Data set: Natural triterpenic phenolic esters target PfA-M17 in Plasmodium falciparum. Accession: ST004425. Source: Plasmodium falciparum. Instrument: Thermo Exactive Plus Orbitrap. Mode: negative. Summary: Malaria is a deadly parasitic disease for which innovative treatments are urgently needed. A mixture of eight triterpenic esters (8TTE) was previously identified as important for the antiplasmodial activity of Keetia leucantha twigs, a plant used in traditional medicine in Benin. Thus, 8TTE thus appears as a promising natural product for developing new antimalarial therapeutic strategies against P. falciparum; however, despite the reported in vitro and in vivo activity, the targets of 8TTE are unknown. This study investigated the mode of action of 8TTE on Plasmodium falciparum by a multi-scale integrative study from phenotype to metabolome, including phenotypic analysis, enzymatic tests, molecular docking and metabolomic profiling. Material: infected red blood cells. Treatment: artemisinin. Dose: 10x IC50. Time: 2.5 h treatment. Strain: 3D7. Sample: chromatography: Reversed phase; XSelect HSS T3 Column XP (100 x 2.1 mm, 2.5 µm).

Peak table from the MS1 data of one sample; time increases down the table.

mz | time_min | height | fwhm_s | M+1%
855.785 | 21.91 | 2.6e6 | 5 | 55
532.417 | 21.91 | 7.9e5 | 7 | -
413.338 | 21.91 | 4.6e5 | 10 | 27
463.366 | 21.91 | 4.3e5 | 6 | 32
411.322 | 21.91 | 3.1e6 | 6 | 25
765.681 | 21.91 | 8.9e5 | 4 | 52
783.691 | 21.92 | 1.0e6 | 5 | 49
337.285 | 21.92 | 6.6e5 | 6 | 24
669.396 | 21.92 | 5.6e5 | 6 | 36
747.516 | 21.93 | 4.6e6 | 40 | 45
391.273 | 21.93 | 3.1e6 | 5 | 22
400.306 | 21.93 | 3.0e6 | 6 | 22
771.515 | 21.93 | 1.5e6 | 80 | 44
483.379 | 21.93 | 1.1e6 | 6 | 28
443.347 | 21.93 | 4.5e5 | 7 | 23
447.335 | 21.97 | 1.5e6 | 6 | 27
339.301 | 21.97 | 6.3e5 | 7 | 24
471.379 | 21.98 | 2.1e6 | 7 | 29
354.264 | 21.98 | 8.2e5 | 7 | 21
370.259 | 21.98 | 7.0e5 | 5 | 18
429.332 | 21.98 | 5.6e5 | 6 | 26
497.395 | 21.99 | 6.0e5 | 6 | 29
466.364 | 22.02 | 7.7e5 | 5 | 30
568.504 | 22.02 | 6.0e5 | 17 | 33
395.363 | 22.03 | 7.4e5 | 7 | 27
457.400 | 22.03 | 7.1e5 | 7 | 27
387.322 | 22.11 | 7.8e5 | 16 | -
357.311 | 22.13 | 6.3e5 | 12 | 22
599.319 | 22.16 | 7.0e5 | 6 | 30
469.436 | 22.16 | 6.3e5 | 5 | 30
526.458 | 22.20 | 1.7e6 | 6 | 31
326.269 | 22.20 | 8.3e5 | 6 | 21
457.400 | 22.21 | 1.0e6 | 7 | 28
524.298 | 22.23 | 7.9e5 | 6 | 26
337.285 | 22.24 | 9.3e5 | 6 | 22
441.369 | 22.25 | 1.2e6 | 8 | 26
511.303 | 22.26 | 9.0e5 | 6 | 26
492.405 | 22.26 | 7.8e5 | 13 | 30
417.324 | 22.26 | 6.7e5 | 7 | 23
398.353 | 22.26 | 4.6e5 | 15 | -
381.348 | 22.26 | 4.3e5 | 7 | 28
448.306 | 22.28 | 2.9e6 | 6 | 28
345.275 | 22.31 | 3.9e6 | 7 | 23
336.326 | 22.31 | 8.0e5 | 13 | 25
372.303 | 22.31 | 6.2e5 | 12 | -
269.248 | 22.31 | 5.6e5 | 8 | 22
447.335 | 22.32 | 2.5e6 | 6 | 27
400.306 | 22.32 | 1.8e6 | 6 | 23
372.254 | 22.32 | 6.7e5 | 5 | 24
469.400 | 22.35 | 5.4e5 | 6 | 30
401.337 | 22.37 | 5.2e5 | 6 | 21
469.364 | 22.39 | 2.0e6 | 6 | 26
466.364 | 22.39 | 6.0e5 | 6 | 28
445.319 | 22.39 | 5.9e5 | 6 | 26
457.400 | 22.40 | 2.1e6 | 6 | 29
395.363 | 22.40 | 4.8e5 | 8 | 27
